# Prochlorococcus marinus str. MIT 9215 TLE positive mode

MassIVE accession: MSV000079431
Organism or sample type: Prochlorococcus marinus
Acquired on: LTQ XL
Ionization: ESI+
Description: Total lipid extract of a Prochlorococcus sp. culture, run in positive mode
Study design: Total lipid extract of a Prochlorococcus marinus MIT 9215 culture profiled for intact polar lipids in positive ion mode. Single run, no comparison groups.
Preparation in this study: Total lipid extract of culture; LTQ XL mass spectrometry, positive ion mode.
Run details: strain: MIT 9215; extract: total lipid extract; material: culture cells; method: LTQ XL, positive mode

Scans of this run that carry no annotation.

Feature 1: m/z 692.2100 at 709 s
strong (>30%): 283.222 285.250 286.233 511.336 512.194
medium (5-30%): 284.192 465.323 467.322 469.284 494.458 656.746 657.414 673.324 674.070
weak (<5%): 441.277 466.695 495.513 509.932 510.549

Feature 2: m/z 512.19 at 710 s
strong (>30%): 283.135 284.157 285.322 286.295 493.835 494.577
medium (5-30%): 151.079 209.230 211.192 212.055 227.147 229.156 230.128
weak (<5%): 149.114 150.018 191.226 247.197 439.233

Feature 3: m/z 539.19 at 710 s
strong (>30%): 285.198 520.743 521.733
medium (5-30%): 211.130 217.136 229.203 235.293 253.164 277.178 281.088 282.154 283.079 309.271 311.323 445.357 446.445 478.138 479.199 493.267 505.045 506.165 519.489
weak (<5%): 255.247 286.296 327.385 476.199 480.233 503.114

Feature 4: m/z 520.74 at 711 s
strong (>30%): 281.086 283.152 505.038
medium (5-30%): 211.245 235.299 282.065 298.777 300.807 416.995 446.360 479.551 501.703 502.670 503.374 504.223
weak (<5%): 223.208 225.213 233.138 245.293 256.202 286.301 303.332 363.879 421.309 445.442 463.509 467.332 492.202

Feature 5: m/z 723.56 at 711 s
strong (>30%): 469.316 495.326
medium (5-30%): 470.308 496.427
weak (<5%): 494.445 663.410

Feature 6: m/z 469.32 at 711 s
strong (>30%): 184.997 203.222 241.150 243.114
medium (5-30%): 156.934 211.244 242.069 244.017 259.008 307.240 333.159 396.463
weak (<5%): 186.097 260.162 365.661 394.932 425.177

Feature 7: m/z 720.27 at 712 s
strong (>30%): 285.233 286.257 311.213 312.329 469.402 522.530 539.231 540.189
medium (5-30%): 467.296 493.365 521.501 538.465 684.328 701.814
weak (<5%): 468.487 495.473 523.475 700.630

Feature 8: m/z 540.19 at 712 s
strong (>30%): 285.230 286.284 311.273 312.284 521.615 522.591
medium (5-30%): 211.128 229.240
weak (<5%): 212.248

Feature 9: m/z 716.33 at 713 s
strong (>30%): 285.306 309.246 519.552 536.458 537.289
medium (5-30%): 283.292 311.347 517.610 518.539 535.603 680.416 681.592 697.872 699.264
weak (<5%): 284.235 310.279 465.389 655.181 656.493 657.251 697.018

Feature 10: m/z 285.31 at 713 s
strong (>30%): 95.000 109.034 122.994 211.093 229.202
medium (5-30%): 80.878 83.051 97.083 103.107 111.109 120.916 137.019 159.138 192.963
weak (<5%): 79.040 114.971 117.078 124.028 134.909 169.050

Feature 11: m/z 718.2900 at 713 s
strong (>30%): 285.240 311.263 538.818
medium (5-30%): 286.283 309.220 310.267 520.482 521.512 537.151 699.407
weak (<5%): 283.284 467.352 493.275 519.474 682.584 683.607 700.192 701.098

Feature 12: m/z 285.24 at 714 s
strong (>30%): 94.960 108.964 123.118 211.177 229.183
medium (5-30%): 80.944 82.969 85.079 88.954 96.997 103.021 110.006 111.043 137.066 138.006 193.244
weak (<5%): 78.962 81.973 92.903 96.009 112.064 117.112 131.059 145.042 151.099 151.840 194.072 212.181
